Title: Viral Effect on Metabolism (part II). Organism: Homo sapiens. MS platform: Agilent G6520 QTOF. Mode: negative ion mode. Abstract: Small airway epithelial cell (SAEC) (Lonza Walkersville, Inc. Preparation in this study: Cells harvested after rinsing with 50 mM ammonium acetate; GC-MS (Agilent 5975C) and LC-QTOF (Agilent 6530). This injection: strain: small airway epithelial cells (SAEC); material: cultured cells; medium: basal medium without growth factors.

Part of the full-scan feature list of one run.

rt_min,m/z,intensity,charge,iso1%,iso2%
5.30,116.997,1.4e3,-,-,-
5.30,866.589,1.2e3,1,60,-
5.30,448.261,1.0e3,-,-,-
5.32,325.021,3.0e3,1,19,-
5.32,844.601,2.2e3,-,-,-
5.32,344.982,1.4e3,-,-,-
5.32,864.570,1.2e3,-,-,-
5.32,185.153,9.9e2,-,-,-
5.33,494.968,1.9e3,-,-,-
5.33,334.143,1.3e3,-,-,-
5.33,271.020,1.3e3,-,-,-
5.33,316.063,1.1e3,-,-,-
5.35,183.010,1.3e3,-,-,-
5.35,135.971,1.2e3,-,-,-
5.35,263.104,1.2e3,-,-,-
5.35,388.135,1.0e3,-,-,-
5.37,261.056,2.4e3,-,-,-
5.37,956.973,1.4e3,-,-,-
5.37,188.036,1.3e3,-,-,-
5.37,276.050,1.1e3,-,-,-
5.37,334.141,1.0e3,-,-,-
5.38,132.996,1.7e3,-,-,-
5.38,293.098,1.4e3,-,-,-
5.38,845.603,1.2e3,-,-,-
5.38,339.197,9.8e2,-,-,-
5.40,798.562,1.2e3,1,54,-
5.42,380.975,2.2e3,-,-,-
5.42,607.381,1.3e3,-,-,-
5.43,345.089,2.2e3,-,-,-
5.45,225.079,3.0e3,-,-,-
5.45,530.965,1.2e3,-,-,-
5.47,444.972,1.9e3,-,-,-
5.47,287.101,1.3e3,-,-,-
5.47,419.241,1.1e3,-,-,-
5.48,275.105,2.0e3,-,-,-
5.48,233.002,1.9e3,-,-,-
5.48,832.510,1.1e3,1,65,-
5.50,544.964,1.9e3,-,-,-
5.50,229.154,9.9e2,-,-,-
5.52,130.993,3.0e3,-,-,-
5.52,234.999,1.0e3,-,-,-
5.53,271.020,1.2e3,-,-,-
5.53,327.017,1.2e3,-,-,-
5.55,339.033,3.0e3,-,-,-
5.55,480.969,1.4e3,-,-,-
5.55,341.028,1.3e3,-,-,-
5.55,388.130,1.1e3,-,-,-
5.55,363.089,1.0e3,-,-,-
5.55,130.088,1.0e3,-,-,-
5.57,263.043,1.7e3,-,-,-
5.57,232.924,1.2e3,-,-,-
5.57,194.987,1.2e3,-,-,-
5.58,244.987,1.1e3,-,-,-
5.62,325.023,2.0e3,-,-,-
5.62,826.502,1.9e3,-,-,-
5.62,772.546,1.6e3,-,-,-
5.62,174.955,1.0e3,-,-,-
5.63,774.558,2.0e3,-,-,-
5.63,571.287,1.7e3,1,44,-
5.63,806.489,1.1e3,1,69,-
5.63,293.178,1.1e3,-,-,-
5.65,187.133,2.3e3,-,-,-
5.65,269.043,1.4e3,-,-,-
5.65,386.817,1.0e3,-,-,-
5.65,244.985,1.0e3,-,-,-
5.67,826.497,1.8e3,1,53,-
5.68,255.026,2.1e3,-,-,-
5.68,311.169,1.1e3,-,-,-
5.68,450.110,1.0e3,-,-,-
5.70,115.041,1.8e3,-,-,-
5.70,194.055,1.1e3,-,-,-
5.72,352.038,1.6e3,-,-,-
5.72,261.055,1.4e3,-,-,-
5.72,276.053,9.8e2,-,-,-
5.75,809.511,2.6e3,-,-,-
5.75,347.013,1.0e3,-,-,-
5.77,747.534,1.9e3,-,-,-
5.77,287.099,1.6e3,-,-,-
5.77,824.489,1.4e3,1,59,-
5.78,137.025,1.2e3,-,-,-
5.78,806.494,1.1e3,-,-,-
5.80,129.089,2.7e3,-,-,-
5.80,344.981,1.5e3,-,-,-
5.80,279.080,1.5e3,-,-,-
5.83,372.107,1.9e3,-,-,-
5.87,233.002,1.9e3,-,-,-
5.87,366.052,1.8e3,-,-,-
5.87,744.517,1.8e3,-,-,-
5.87,799.474,1.1e3,-,-,-
5.95,352.041,2.0e3,-,-,-
5.95,798.469,1.8e3,-,-,-
5.95,135.032,1.7e3,-,-,-
5.97,780.478,2.6e3,-,-,-
5.97,719.504,1.8e3,1,37,-
5.97,301.070,1.7e3,-,-,-
5.98,271.017,1.1e3,-,-,-
6.03,844.946,1.9e3,-,-,-
6.03,352.035,1.4e3,-,-,-
6.03,156.951,1.2e3,-,-,-
6.05,263.041,1.6e3,-,-,-
